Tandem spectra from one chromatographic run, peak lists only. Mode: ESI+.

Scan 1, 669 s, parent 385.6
INTENSE [> 20 %]:
107.2 109.2 109.2 123.2 125.2 128.2 185.3 202.3 281.4 335.5 337.5 354.6 385.5 385.6

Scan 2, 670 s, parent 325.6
INTENSE [> 20 %]:
81.2 83.2 95.2 107.2 111.2 119.2 121.2 163.3 209.3 275.5 279.5 289.5 293.5 307.5

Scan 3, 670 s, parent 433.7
MODERATE [5–20 %]:
95.2 109.2 137.2 173.5 323.5 341.5 355.5 373.6 383.6 415.6
INTENSE [> 20 %]:
401.6 433.6 433.6 433.7

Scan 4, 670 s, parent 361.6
INTENSE [> 20 %]:
95.2 121.2 137.2 227.4 269.4 283.4 287.4 301.5 329.5 329.5 330.5 361.5 361.6 361.7

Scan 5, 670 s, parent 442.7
INTENSE [> 20 %]:
173.5 257.4 271.4 285.4 303.5 317.5 331.5 335.5 345.5 363.5 377.6 377.6 395.6 409.6

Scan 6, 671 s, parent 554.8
MODERATE [5–20 %]:
89.1 133.2 165.3 173.5 173.5 327.5 415.6 447.6 475.7 489.7 507.7 507.8
INTENSE [> 20 %]:
520.9 521.9

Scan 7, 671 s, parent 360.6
INTENSE [> 20 %]:
81.2 127.2 137.2 139.2 155.2 173.3 269.4 279.5 283.5 293.5 311.5 329.5 329.5 360.7

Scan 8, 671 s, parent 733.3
MODERATE [5–20 %]:
115.2 118.2 173.5 234.4 291.5 349.6 407.7 716.2 717.2
INTENSE [> 20 %]:
117.2 173.5 175.3 233.4 733.3

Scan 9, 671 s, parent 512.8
INTENSE [> 20 %]:
89.1 173.5 283.5 348.7 403.6 403.6 413.6 431.6 445.7 463.7 463.7 464.7 477.7 495.8

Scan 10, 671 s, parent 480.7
INTENSE [> 20 %]:
339.5 353.5 371.6 385.6 389.6 399.6 403.6 413.6 431.6 431.7 445.7 445.7 449.7 463.7

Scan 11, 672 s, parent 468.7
INTENSE [> 20 %]:
239.4 341.5 359.5 369.5 373.6 377.6 387.6 391.6 401.6 419.6 433.7 433.7 437.7 451.7

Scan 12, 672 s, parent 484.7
INTENSE [> 20 %]:
315.5 343.5 357.5 375.6 385.5 393.6 403.6 403.6 417.6 417.6 435.6 435.7 449.7 467.7

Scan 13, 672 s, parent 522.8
INTENSE [> 20 %]:
413.6 441.6 445.7 455.7 455.7 473.7 473.7 487.7 487.8 491.7 505.7 505.8 522.8 522.8

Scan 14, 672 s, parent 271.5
MODERATE [5–20 %]:
95.2 119.2 123.2 133.2 137.2 165.3 185.3 239.4 257.4
INTENSE [> 20 %]:
175.3 193.4 203.3 221.4 253.4

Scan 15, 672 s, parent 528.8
INTENSE [> 20 %]:
109.2 173.5 387.6 401.6 419.6 428.7 429.6 430.7 447.6 448.6 461.7 479.7 480.7 528.9

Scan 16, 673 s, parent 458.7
INTENSE [> 20 %]:
109.2 123.2 270.5 299.5 317.5 331.5 359.5 377.6 391.6 409.6 409.6 423.7 458.8 458.8

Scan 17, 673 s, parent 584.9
INTENSE [> 20 %]:
173.5 191.3 443.6 471.7 475.7 485.7 503.7 517.8 535.7 535.8 549.8 567.8 584.8 584.9

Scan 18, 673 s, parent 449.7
MODERATE [5–20 %]:
109.2 173.5 355.5 357.5 373.6 383.6 389.6 415.6 418.6
INTENSE [> 20 %]:
401.6 417.6 433.7 449.7 449.7

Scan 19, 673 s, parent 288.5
FAINT [≤ 5 %]:
119.2 185.3
MODERATE [5–20 %]:
133.2 175.3 193.4 203.3 229.3 239.4 253.4 257.4 271.5 288.6
INTENSE [> 20 %]:
221.4 288.6

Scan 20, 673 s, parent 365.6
MODERATE [5–20 %]:
196.4 227.4 255.4 305.5 315.5 349.5
INTENSE [> 20 %]:
86.2 173.5 273.4 301.4 333.5 365.6 365.6 365.7

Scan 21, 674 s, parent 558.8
INTENSE [> 20 %]:
109.2 109.2 149.2 173.5 181.3 191.3 417.6 477.7 491.7 509.7 509.7 541.8 558.8 558.8

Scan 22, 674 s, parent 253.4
MODERATE [5–20 %]:
193.4
INTENSE [> 20 %]:
57.1 81.2 93.2 95.1 95.2 119.2 133.2 135.3 175.3 221.4 225.4 235.4 253.4

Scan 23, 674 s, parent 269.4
MODERATE [5–20 %]:
57.1 95.2 107.2 135.2 137.2 139.2 149.3 151.3 167.3 191.3 237.4 269.4
INTENSE [> 20 %]:
109.2 195.3

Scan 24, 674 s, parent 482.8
INTENSE [> 20 %]:
341.5 355.5 359.5 373.6 383.6 387.6 391.6 401.6 415.6 433.6 433.7 434.7 447.7 465.7

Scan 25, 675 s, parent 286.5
MODERATE [5–20 %]:
109.2 135.2 137.2 139.2 149.3 151.3 167.3 193.4 236.4 237.4 254.4 268.6
INTENSE [> 20 %]:
195.3 269.4

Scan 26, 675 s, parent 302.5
FAINT [≤ 5 %]:
67.1 81.2
MODERATE [5–20 %]:
57.1 95.2 119.2 135.3 189.4 235.4 238.4 254.4 256.4 302.6
INTENSE [> 20 %]:
225.4 253.4

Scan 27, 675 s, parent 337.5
MODERATE [5–20 %]:
95.2 173.5 177.3 277.5 306.5 337.6
INTENSE [> 20 %]:
81.2 109.2 123.2 163.2 259.4 287.4 305.5 337.5

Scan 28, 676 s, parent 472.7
MODERATE [5–20 %]:
88.2 95.2 363.5 373.6 391.6 405.6 405.6 423.7 437.7 472.7
INTENSE [> 20 %]:
229.4 270.5 423.6 472.9

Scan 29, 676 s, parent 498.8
INTENSE [> 20 %]:
119.2 341.5 373.6 391.6 391.6 401.6 419.6 419.6 433.7 433.7 451.6 451.7 469.7 483.7

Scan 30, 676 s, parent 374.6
MODERATE [5–20 %]:
95.2 137.2 173.5 247.4 276.4 315.5 325.5 374.7
INTENSE [> 20 %]:
94.2 265.4 275.4 293.5 307.5 374.7

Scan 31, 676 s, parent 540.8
INTENSE [> 20 %]:
173.5 397.6 399.6 431.6 445.7 459.7 473.7 473.7 491.7 491.8 492.7 505.7 505.8 523.8

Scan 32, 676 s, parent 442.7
INTENSE [> 20 %]:
129.2 214.4 243.4 275.4 303.5 317.5 331.5 335.5 345.5 345.5 363.5 377.6 377.6 395.6

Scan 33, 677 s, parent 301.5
MODERATE [5–20 %]:
95.2 97.2 107.2 113.2 125.2 149.3 173.3 201.3 209.4 219.4 253.4
INTENSE [> 20 %]:
167.3 237.4 255.4

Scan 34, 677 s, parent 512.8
INTENSE [> 20 %]:
89.1 133.2 173.5 283.5 327.5 348.7 385.6 413.6 431.6 445.7 463.7 463.7 464.7 477.7

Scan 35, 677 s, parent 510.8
INTENSE [> 20 %]:
369.5 401.6 429.6 433.7 443.6 443.7 461.7 461.7 462.7 475.7 475.7 479.7 493.7 494.7

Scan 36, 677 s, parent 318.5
FAINT [≤ 5 %]:
107.2 113.2 149.3 173.3 191.3 241.4
MODERATE [5–20 %]:
201.3 209.4 219.4 256.4
INTENSE [> 20 %]:
167.3 237.4 255.4 269.4

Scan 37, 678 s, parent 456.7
INTENSE [> 20 %]:
255.4 287.4 315.5 329.5 343.5 347.5 357.5 361.6 375.6 379.6 389.6 407.6 421.6 439.7

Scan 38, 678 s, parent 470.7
INTENSE [> 20 %]:
109.2 121.2 343.5 357.5 361.6 371.6 389.6 397.6 403.6 421.6 421.6 422.6 435.7 470.8

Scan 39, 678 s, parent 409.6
INTENSE [> 20 %]:
73.1 129.2 257.4 279.5 299.5 317.5 345.5 349.5 359.5 361.5 361.6 377.6 393.6 409.6

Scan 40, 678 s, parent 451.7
MODERATE [5–20 %]:
341.5
INTENSE [> 20 %]:
173.5 343.5 359.5 385.6 387.6 403.6 403.6 417.6 419.6 435.6 435.7 451.7 451.7

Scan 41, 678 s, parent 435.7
MODERATE [5–20 %]:
343.5 357.6 359.5 369.5 385.6 401.6 403.6 419.6 435.7
INTENSE [> 20 %]:
272.5 387.6 403.6 435.6 435.7

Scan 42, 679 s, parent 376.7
INTENSE [> 20 %]:
67.1 71.1 81.2 93.2 95.2 109.2 125.2 155.3 173.3 187.3 203.3 241.4 277.5 345.5

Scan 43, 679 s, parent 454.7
INTENSE [> 20 %]:
115.2 285.4 313.5 345.5 359.5 373.5 377.6 387.6 387.6 405.6 405.6 419.6 419.7 437.7

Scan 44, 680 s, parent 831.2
MODERATE [5–20 %]:
123.2 163.3 195.3 207.3 229.3 245.4 261.6 264.5 267.1 464.7 552.5 814.2 831.4
INTENSE [> 20 %]:
173.5

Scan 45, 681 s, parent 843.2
MODERATE [5–20 %]:
158.3 202.7 220.0 226.6 294.4 353.2 377.8 553.7 595.8 681.4 802.3 825.4 843.2
INTENSE [> 20 %]:
173.5

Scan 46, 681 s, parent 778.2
MODERATE [5–20 %]:
137.2 163.2 165.3 183.3 191.3 303.7 437.4 455.7 518.7 521.7 534.9 740.7
INTENSE [> 20 %]:
173.5 778.1

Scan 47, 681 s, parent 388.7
INTENSE [> 20 %]:
81.2 121.2 147.3 165.3 243.4 261.4 271.4 275.5 289.5 290.5 307.5 321.5 339.6 388.7

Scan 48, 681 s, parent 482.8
INTENSE [> 20 %]:
173.5 283.5 355.5 373.6 387.6 401.6 415.6 433.6 433.7 434.7 447.7 447.7 465.7 482.8

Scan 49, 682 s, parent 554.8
INTENSE [> 20 %]:
121.2 123.2 165.3 173.5 427.6 445.7 473.7 487.7 505.7 505.7 506.7 519.8 537.8 554.8

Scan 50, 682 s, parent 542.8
INTENSE [> 20 %]:
121.2 173.5 429.6 443.6 447.7 461.7 475.7 493.7 493.7 494.7 507.8 542.8 542.8 542.9

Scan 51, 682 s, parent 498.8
INTENSE [> 20 %]:
109.2 121.2 179.3 329.5 357.5 389.6 399.6 417.6 431.6 431.7 449.7 449.7 463.7 481.7

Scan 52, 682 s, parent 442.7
INTENSE [> 20 %]:
173.5 273.4 301.4 315.5 333.5 361.5 365.6 375.6 375.6 393.6 393.6 401.6 407.6 425.6

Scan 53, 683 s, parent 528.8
INTENSE [> 20 %]:
107.2 109.2 173.5 419.6 429.6 433.7 447.6 448.6 461.7 461.7 479.7 480.7 528.7 528.8

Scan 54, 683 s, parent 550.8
INTENSE [> 20 %]:
119.2 173.5 441.6 455.7 473.7 483.7 501.7 501.7 515.7 515.8 533.8 534.8 550.8 550.8

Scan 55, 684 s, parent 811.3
MODERATE [5–20 %]:
95.2 173.5 237.5 239.5 537.8 539.8 540.8
INTENSE [> 20 %]:
173.5 311.6 312.6 313.6 314.6 550.0 551.0

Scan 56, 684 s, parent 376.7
MODERATE [5–20 %]:
81.2 95.2 97.2 107.2 125.2 323.6
INTENSE [> 20 %]:
67.1 109.2 155.3 173.3 187.3 203.3 277.5 309.5

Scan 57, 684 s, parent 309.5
INTENSE [> 20 %]:
67.1 71.2 79.1 81.2 93.2 95.2 99.2 107.2 109.2 125.2 135.3 151.3 277.5 309.5

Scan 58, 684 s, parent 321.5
MODERATE [5–20 %]:
85.1 93.2 107.2 109.2 135.2 191.3 261.4 271.4 290.5 321.5 321.6
INTENSE [> 20 %]:
163.2 205.3 289.5

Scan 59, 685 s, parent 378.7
MODERATE [5–20 %]:
72.2 95.2 109.2 210.4 287.4 301.5 319.5 329.5 347.5 378.6
INTENSE [> 20 %]:
86.2 100.2 196.4 378.7

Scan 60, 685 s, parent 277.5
MODERATE [5–20 %]:
107.2 109.2 149.2 193.3 249.4 277.4 277.5
INTENSE [> 20 %]:
123.2 139.2 171.3 199.3 217.3 245.4 277.5

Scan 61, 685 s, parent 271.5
MODERATE [5–20 %]:
81.2 93.2 95.2 109.2 133.2 137.2 143.2 185.3 203.3
INTENSE [> 20 %]:
119.2 175.3 193.4 221.4 257.4

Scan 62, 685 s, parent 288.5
MODERATE [5–20 %]:
81.2 95.2 109.2 119.2 143.2 203.3 253.4 271.5 288.6
INTENSE [> 20 %]:
175.3 193.4 221.4 239.4 257.4

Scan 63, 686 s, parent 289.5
INTENSE [> 20 %]:
67.1 93.2 95.2 105.2 119.2 133.2 147.3 163.2 222.4 229.3 229.4 258.4 289.5 289.5

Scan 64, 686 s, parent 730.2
FAINT [≤ 5 %]:
107.2 135.3 138.2 146.8 173.5 416.7
MODERATE [5–20 %]:
387.6 415.7 447.7 448.7 730.1
INTENSE [> 20 %]:
137.2 419.7 730.2

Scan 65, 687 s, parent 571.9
MODERATE [5–20 %]:
109.2 133.2 165.3 205.3 473.7 491.7 505.7 505.8 523.7
INTENSE [> 20 %]:
173.5 523.8 537.8 571.8 571.9

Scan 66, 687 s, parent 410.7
MODERATE [5–20 %]:
229.3 235.4 247.4 273.4 273.5 279.5 301.5 315.5 329.5 343.5 362.6 375.6 410.6
INTENSE [> 20 %]:
361.6

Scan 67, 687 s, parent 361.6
MODERATE [5–20 %]:
73.1 159.3 161.3 171.3 173.5 187.3 235.4 247.4 283.4 361.6
INTENSE [> 20 %]:
121.2 301.5 329.5 361.6

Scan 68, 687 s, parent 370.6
INTENSE [> 20 %]:
81.2 83.2 95.2 111.2 137.2 143.2 179.3 261.4 289.5 310.6 321.5 321.5 328.5 370.6

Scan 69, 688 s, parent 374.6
MODERATE [5–20 %]:
95.1 123.2 233.4 247.4 251.4 276.4 293.5 308.5 325.5 339.6 343.6
INTENSE [> 20 %]:
265.4 275.4 307.5

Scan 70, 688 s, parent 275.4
MODERATE [5–20 %]:
81.2 119.2 145.2 173.3
INTENSE [> 20 %]:
95.2 135.2 173.5 215.4 233.4 234.4 243.4 275.4 275.5 275.5

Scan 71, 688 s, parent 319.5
MODERATE [5–20 %]:
111.2 181.3 191.3 210.4 237.4 255.4 259.4 279.4
INTENSE [> 20 %]:
182.3 238.4 256.4 270.4 287.4 319.5

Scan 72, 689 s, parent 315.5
MODERATE [5–20 %]:
67.1 107.2 139.2 145.2 189.4 251.4 267.5
INTENSE [> 20 %]:
81.2 95.2 109.2 121.2 187.3 205.4 237.4

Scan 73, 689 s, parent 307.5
INTENSE [> 20 %]:
81.2 93.2 95.2 107.2 121.2 133.2 145.2 233.4 247.4 275.4 275.5 289.5 307.5 307.5

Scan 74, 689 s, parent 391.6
INTENSE [> 20 %]:
69.1 121.2 149.2 203.3 221.3 235.3 271.4 281.4 341.5 359.5 359.7 391.6 391.6 391.8

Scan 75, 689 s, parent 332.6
MODERATE [5–20 %]:
81.2 95.2 109.2 121.2 189.4 206.4 251.4 283.5
INTENSE [> 20 %]:
91.1 187.3 205.4 237.4 240.5 332.7

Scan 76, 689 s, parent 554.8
INTENSE [> 20 %]:
109.2 173.5 413.6 445.7 473.7 487.7 487.8 505.7 505.7 505.8 506.7 519.8 519.8 537.8

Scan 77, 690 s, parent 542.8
INTENSE [> 20 %]:
93.2 109.2 133.2 173.5 205.3 327.5 369.5 415.6 461.7 493.7 494.7 542.8 542.8 543.0

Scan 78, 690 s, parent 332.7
MODERATE [5–20 %]:
81.2 109.2 121.2 188.3 206.4 223.4 283.5
INTENSE [> 20 %]:
91.1 95.2 187.3 205.4 237.4 240.5 332.7

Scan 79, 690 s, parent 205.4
MODERATE [5–20 %]:
91.1 95.2 105.2 107.2 119.2 131.2 159.3 173.5 177.3
INTENSE [> 20 %]:
121.2 145.2 187.3 205.3 205.4

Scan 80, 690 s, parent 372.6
MODERATE [5–20 %]:
75.1 81.2 95.2 107.2 121.2 137.2 277.5 323.5 341.5
INTENSE [> 20 %]:
93.1 109.2 305.5 323.5 372.7

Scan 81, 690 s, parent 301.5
MODERATE [5–20 %]:
81.2 83.1 93.2 95.2 107.2 121.2 163.3 209.4 219.4 256.4
INTENSE [> 20 %]:
111.2 181.3 237.4 255.4

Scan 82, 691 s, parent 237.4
MODERATE [5–20 %]:
55.1 109.2 125.2 209.4
INTENSE [> 20 %]:
67.1 81.2 83.1 93.2 95.2 107.2 111.2 121.2 181.3 237.4

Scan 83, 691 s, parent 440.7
INTENSE [> 20 %]:
109.2 114.2 119.2 121.2 299.5 309.5 331.5 349.5 359.5 373.6 391.6 405.6 422.7 423.7

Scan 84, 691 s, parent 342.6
MODERATE [5–20 %]:
276.4 280.5 326.5
INTENSE [> 20 %]:
149.2 191.3 201.4 229.4 247.4 257.4 275.4 279.5 293.5 311.5 325.5

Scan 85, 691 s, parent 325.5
MODERATE [5–20 %]:
81.2 95.2 107.2 121.2
INTENSE [> 20 %]:
149.2 191.3 201.4 229.4 247.4 257.4 275.4 275.5 279.5 293.5

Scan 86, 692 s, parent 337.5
MODERATE [5–20 %]:
85.1 111.2 179.3 181.3 193.3 259.4 306.5 319.5
INTENSE [> 20 %]:
81.2 109.2 113.2 287.4 305.5 337.5

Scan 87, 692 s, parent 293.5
INTENSE [> 20 %]:
57.1 69.1 81.2 93.2 95.2 107.2 109.2 121.2 247.4 261.4 275.4 275.5 293.5 293.5

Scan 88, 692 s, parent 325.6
INTENSE [> 20 %]:
81.2 95.2 107.2 119.2 149.2 191.3 201.4 229.4 247.4 275.4 275.5 279.5 293.5 293.5

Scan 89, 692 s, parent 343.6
INTENSE [> 20 %]:
81.2 93.2 95.2 109.2 121.2 149.2 230.4 275.5 276.4 280.5 293.5 294.5 326.5 343.5

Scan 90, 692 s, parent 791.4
MODERATE [5–20 %]:
115.2 163.2 214.5 234.4 291.5 349.6 774.3 775.3
INTENSE [> 20 %]:
117.2 173.5 173.5 175.3 233.4 791.4

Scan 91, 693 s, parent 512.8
INTENSE [> 20 %]:
71.2 89.1 95.2 107.2 109.2 133.2 133.2 173.5 201.1 233.2 297.3 415.6 465.7 497.9

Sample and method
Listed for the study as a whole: Synechococcus, environmental samples
Mass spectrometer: Orbitrap ID-X
Study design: Interlaboratory comparison of LC-MS analysis of marine dissolved organic matter and algal extracts. Samples include algal extracts (A), a mixture (M), and dilutions/mixtures thereof, with blanks and QC mixes measured in triplicate in positive mode.
Run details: method: Orbitrap ID-X, positive mode, MS2; extract: PPL solid-phase extraction
Study: DOM Interlab-LCMS 2021 - lab13
Keywords: DOM, Interlab study
Accession: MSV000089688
